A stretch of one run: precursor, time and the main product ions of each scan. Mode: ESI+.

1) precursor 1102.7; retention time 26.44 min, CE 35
[339.2, 8]
[391.3, 5]
[485.3, 24]
[486.3, 21]
[487.3, 5]
[504.4, 6]
[514.3, 5]
[598.4, 5]
[607.3, 10]
[608.2, 7]
[647.3, 26]
[648.4, 21]
[665.3, 100]
[666.4, 70]
[746.5, 4]
[834.3, 4]
[891.4, 7]
[892.4, 13]
[893.5, 4]
[970.4, 4]
[971.5, 7]
[989.4, 6]
[1043.5, 12]
[1044.4, 17]
[1073.7, 4]
[1074.8, 4]
[1083.7, 19]
[1084.7, 36]

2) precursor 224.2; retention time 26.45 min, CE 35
[161.3, 2]
[167.0, 1]
[182.9, 10]
[188.0, 3]
[192.9, 1]
[196.0, 1]
[197.0, 3]
[206.2, 3]
[207.2, 25]
[208.1, 100]
[210.1, 5]

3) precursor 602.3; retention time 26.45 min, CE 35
[179.1, 1]
[241.3, 1]
[259.3, 2]
[277.2, 45]
[295.4, 2]
[307.3, 1]
[308.2, 1]
[309.3, 4]
[352.6, 1]
[353.4, 1]
[370.2, 10]
[380.2, 1]
[438.4, 6]
[455.4, 14]
[456.3, 5]
[473.2, 100]
[527.3, 5]
[584.2, 4]

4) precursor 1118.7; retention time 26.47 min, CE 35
[508.3, 78]
[788.4, 20]
[876.8, 100]
[878.5, 17]
[919.3, 67]
[938.7, 61]
[956.4, 40]
[1006.6, 37]
[1009.1, 32]
[1021.5, 36]
[1047.2, 45]

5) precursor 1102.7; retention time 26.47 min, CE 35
[339.3, 5]
[372.2, 3]
[391.2, 4]
[438.6, 2]
[485.3, 23]
[486.3, 14]
[504.2, 5]
[514.2, 4]
[536.3, 3]
[607.2, 10]
[608.3, 7]
[632.2, 3]
[647.3, 32]
[648.3, 19]
[665.2, 100]
[666.4, 49]
[745.5, 3]
[834.5, 3]
[891.7, 12]
[892.5, 9]
[893.3, 3]
[970.6, 6]
[971.5, 6]
[989.7, 4]
[1043.4, 18]
[1044.4, 13]
[1083.6, 17]
[1084.5, 26]

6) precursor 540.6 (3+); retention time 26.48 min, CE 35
[194.2, 11]
[227.3, 25]
[285.0, 16]
[455.1, 29]
[464.5, 11]
[466.5, 45]
[469.5, 19]
[471.9, 22]
[486.4, 100]
[505.9, 72]
[509.3, 21]
[522.8, 13]
[523.5, 64]
[748.8, 8]

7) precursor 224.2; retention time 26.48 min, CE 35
[161.2, 1]
[168.4, 1]
[178.1, 2]
[183.0, 11]
[189.1, 1]
[194.0, 1]
[196.0, 2]
[197.0, 3]
[206.1, 4]
[207.3, 19]
[208.1, 100]
[210.1, 8]

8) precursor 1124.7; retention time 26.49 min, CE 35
[863.7, 2]
[864.6, 1]
[898.5, 1]
[899.7, 1]
[949.4, 1]
[994.6, 5]
[995.6, 6]
[1037.6, 3]
[1038.8, 4]
[1062.8, 1]
[1065.6, 61]
[1066.6, 100]
[1067.7, 2]
[1095.6, 2]
[1096.7, 3]
[1105.7, 14]
[1106.7, 26]

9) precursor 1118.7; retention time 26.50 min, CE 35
[366.1, 96]
[469.2, 50]
[573.1, 37]
[627.3, 66]
[668.4, 33]
[729.8, 44]
[738.9, 15]
[910.6, 15]
[938.3, 19]
[956.6, 100]
[1082.6, 10]
[1098.9, 48]

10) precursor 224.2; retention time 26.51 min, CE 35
[152.9, 2]
[161.2, 1]
[176.3, 2]
[182.9, 9]
[187.9, 1]
[189.2, 4]
[194.4, 2]
[195.2, 2]
[197.0, 6]
[200.9, 6]
[203.4, 2]
[206.0, 4]
[207.1, 52]
[208.1, 100]
[209.1, 4]
[210.2, 7]

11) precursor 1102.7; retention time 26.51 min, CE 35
[339.3, 9]
[372.2, 4]
[391.4, 4]
[485.3, 21]
[486.3, 23]
[487.3, 6]
[504.4, 8]
[535.9, 4]
[607.3, 10]
[608.3, 7]
[619.3, 3]
[647.3, 32]
[648.3, 22]
[665.3, 100]
[666.3, 63]
[833.9, 3]
[873.6, 3]
[891.6, 10]
[892.5, 11]
[893.4, 5]
[970.5, 3]
[971.5, 6]
[988.5, 3]
[989.5, 7]
[1043.3, 12]
[1044.5, 15]
[1083.5, 13]
[1084.5, 38]

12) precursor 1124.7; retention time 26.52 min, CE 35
[863.5, 2]
[864.6, 2]
[898.5, 1]
[899.6, 2]
[949.6, 1]
[994.5, 7]
[995.7, 7]
[1037.6, 2]
[1038.6, 3]
[1061.7, 1]
[1062.8, 1]
[1065.7, 81]
[1066.6, 100]
[1067.6, 1]
[1095.7, 3]
[1096.8, 4]
[1105.7, 18]
[1106.7, 24]

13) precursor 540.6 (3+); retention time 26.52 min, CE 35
[216.0, 2]
[263.2, 4]
[279.2, 3]
[313.5, 4]
[327.3, 3]
[327.9, 15]
[329.2, 5]
[349.5, 6]
[378.5, 8]
[439.7, 12]
[441.5, 11]
[445.4, 7]
[456.5, 8]
[457.6, 4]
[460.2, 3]
[460.9, 3]
[474.5, 13]
[476.1, 6]
[486.1, 7]
[491.5, 23]
[497.4, 17]
[502.8, 4]
[522.9, 28]
[524.8, 12]
[670.2, 5]
[680.3, 6]
[736.5, 100]
[1358.5, 3]

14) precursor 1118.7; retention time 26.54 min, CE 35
[427.3, 43]
[486.0, 20]
[601.4, 24]
[791.5, 9]
[801.7, 15]
[956.3, 26]
[976.2, 41]
[1072.7, 20]
[1090.7, 100]
[1100.8, 20]

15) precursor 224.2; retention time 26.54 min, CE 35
[168.2, 1]
[182.4, 1]
[183.1, 7]
[189.0, 2]
[206.0, 1]
[207.1, 19]
[208.1, 100]
[209.0, 1]
[210.1, 7]

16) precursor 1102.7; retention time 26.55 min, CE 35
[339.2, 4]
[357.2, 4]
[372.2, 4]
[485.2, 21]
[486.2, 18]
[487.5, 3]
[504.2, 9]
[599.3, 3]
[607.2, 7]
[608.4, 4]
[632.4, 3]
[647.3, 28]
[648.3, 19]
[665.3, 100]
[666.3, 53]
[745.3, 4]
[746.3, 3]
[875.4, 4]
[891.5, 5]
[892.4, 12]
[893.3, 5]
[970.4, 3]
[971.5, 5]
[988.6, 4]
[1043.4, 9]
[1044.4, 13]
[1083.5, 16]
[1084.7, 38]

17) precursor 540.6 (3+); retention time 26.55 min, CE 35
[190.1, 56]
[299.0, 15]
[310.0, 27]
[397.2, 21]
[411.4, 15]
[455.5, 37]
[464.3, 38]
[467.5, 86]
[471.4, 100]
[477.0, 37]
[478.4, 51]
[480.4, 31]
[497.4, 40]
[499.0, 18]
[506.4, 22]
[507.3, 8]
[510.4, 28]
[511.2, 17]
[513.4, 17]
[520.9, 54]
[522.3, 21]
[523.4, 13]
[524.8, 57]
[735.6, 69]
[736.4, 98]

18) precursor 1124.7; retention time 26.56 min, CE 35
[863.5, 2]
[864.5, 2]
[898.6, 2]
[899.6, 1]
[994.6, 6]
[995.6, 7]
[1037.7, 3]
[1038.7, 4]
[1061.7, 1]
[1062.8, 2]
[1065.7, 86]
[1066.6, 100]
[1067.7, 1]
[1095.6, 3]
[1096.7, 4]
[1105.7, 20]
[1106.7, 26]

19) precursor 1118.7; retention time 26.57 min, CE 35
[489.5, 100]
[739.6, 65]
[751.2, 17]
[763.6, 13]
[774.3, 44]
[987.1, 98]
[1000.2, 41]
[1061.6, 40]
[1068.2, 93]
[1101.9, 50]

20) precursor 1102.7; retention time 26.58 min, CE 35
[339.2, 8]
[357.3, 3]
[391.1, 3]
[485.3, 21]
[486.2, 16]
[487.2, 4]
[504.3, 4]
[514.2, 4]
[536.4, 3]
[607.3, 11]
[632.2, 5]
[647.3, 28]
[648.4, 20]
[665.3, 100]
[666.4, 43]
[834.7, 3]
[891.3, 4]
[892.5, 14]
[893.3, 3]
[970.5, 4]
[971.3, 5]
[988.6, 5]
[1043.5, 15]
[1044.5, 15]
[1073.5, 3]
[1074.5, 3]
[1083.7, 23]
[1084.6, 28]

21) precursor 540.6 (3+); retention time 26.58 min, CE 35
[169.2, 42]
[276.0, 31]
[288.3, 18]
[289.2, 19]
[310.1, 24]
[330.0, 20]
[377.9, 31]
[421.5, 17]
[428.6, 12]
[456.4, 17]
[483.6, 7]
[497.4, 7]
[509.4, 37]
[511.8, 9]
[522.4, 95]
[523.2, 100]
[679.7, 51]

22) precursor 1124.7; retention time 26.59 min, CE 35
[863.5, 3]
[864.6, 2]
[882.5, 1]
[898.6, 2]
[948.7, 1]
[994.6, 9]
[995.7, 7]
[1037.7, 3]
[1038.7, 3]
[1061.7, 1]
[1062.7, 1]
[1065.7, 100]
[1066.6, 91]
[1095.6, 4]
[1096.7, 4]
[1105.7, 25]
[1106.7, 23]

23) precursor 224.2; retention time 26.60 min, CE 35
[124.0, 1]
[161.1, 1]
[178.2, 3]
[182.2, 1]
[182.9, 5]
[188.0, 2]
[194.9, 1]
[196.5, 4]
[197.2, 2]
[199.0, 2]
[207.1, 23]
[208.1, 100]
[209.2, 2]
[210.1, 10]

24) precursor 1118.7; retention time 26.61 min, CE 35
[682.3, 70]
[866.3, 99]
[868.6, 56]
[948.6, 28]
[976.4, 49]
[1000.1, 36]
[1008.7, 16]
[1069.4, 100]
[1074.5, 28]
[1081.7, 18]
[1090.8, 37]
[1101.4, 66]

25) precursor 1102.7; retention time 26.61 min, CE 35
[339.2, 9]
[372.2, 4]
[391.2, 4]
[485.3, 24]
[486.2, 25]
[487.2, 5]
[504.3, 7]
[514.2, 4]
[607.2, 18]
[608.4, 5]
[632.1, 4]
[647.2, 37]
[648.3, 26]
[665.3, 100]
[666.3, 70]
[835.4, 4]
[875.0, 5]
[891.5, 7]
[892.5, 14]
[970.6, 5]
[971.5, 6]
[988.5, 4]
[989.5, 6]
[1043.4, 14]
[1044.4, 15]
[1074.5, 4]
[1083.6, 20]
[1084.7, 43]

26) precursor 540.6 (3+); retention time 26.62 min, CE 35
[225.5, 9]
[253.2, 10]
[273.8, 13]
[378.3, 22]
[379.1, 4]
[406.1, 14]
[452.3, 5]
[455.7, 17]
[466.9, 3]
[472.1, 8]
[480.8, 9]
[510.3, 8]
[518.3, 10]
[519.8, 30]
[522.0, 21]
[523.1, 41]
[524.4, 2]
[566.3, 7]
[609.5, 13]
[735.6, 7]
[736.3, 100]
[749.2, 12]

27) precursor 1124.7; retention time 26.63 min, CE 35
[863.5, 2]
[864.6, 2]
[898.6, 2]
[899.7, 1]
[949.7, 1]
[994.6, 7]
[995.6, 6]
[1037.7, 3]
[1038.6, 4]
[1061.7, 1]
[1062.8, 1]
[1065.7, 95]
[1066.6, 100]
[1095.6, 3]
[1096.6, 3]
[1105.7, 22]
[1106.7, 26]

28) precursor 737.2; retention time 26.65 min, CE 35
[207.2, 77]
[225.2, 4]
[235.0, 3]
[277.1, 5]
[315.0, 10]
[332.6, 4]
[333.2, 4]
[351.2, 47]
[355.1, 18]
[367.0, 4]
[368.5, 26]
[369.1, 100]
[385.2, 38]
[403.1, 21]
[421.1, 26]
[439.2, 11]
[511.1, 3]
[529.0, 4]
[539.2, 5]
[547.1, 18]
[557.1, 5]
[565.1, 30]
[575.2, 26]
[583.1, 19]
[683.2, 5]
[701.1, 21]
[718.7, 7]
[719.3, 6]

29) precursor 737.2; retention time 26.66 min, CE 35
[207.2, 74]
[224.9, 4]
[277.2, 8]
[315.1, 8]
[333.1, 6]
[351.1, 33]
[355.2, 22]
[367.0, 6]
[369.0, 100]
[371.3, 3]
[385.0, 23]
[403.1, 15]
[421.2, 21]
[439.2, 7]
[459.1, 3]
[511.3, 3]
[529.1, 3]
[539.2, 3]
[547.1, 14]
[557.1, 5]
[565.1, 25]
[574.4, 5]
[575.1, 25]
[583.1, 14]
[683.2, 5]
[701.0, 10]
[718.5, 5]
[719.2, 9]

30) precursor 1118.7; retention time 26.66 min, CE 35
[729.4, 11]
[809.2, 47]
[823.2, 58]
[938.3, 12]
[1058.7, 36]
[1072.1, 100]
[1078.8, 36]
[1087.3, 22]

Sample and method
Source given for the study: Brassica oleracea var. capitata
Mass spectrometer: LTQ-FT (Thermo Fisher Scientific)
Sample: treatment: 0t compost; tissue: leaf; organism: Brassica oleracea var. capitata; cultivar: YR Seisyun
Data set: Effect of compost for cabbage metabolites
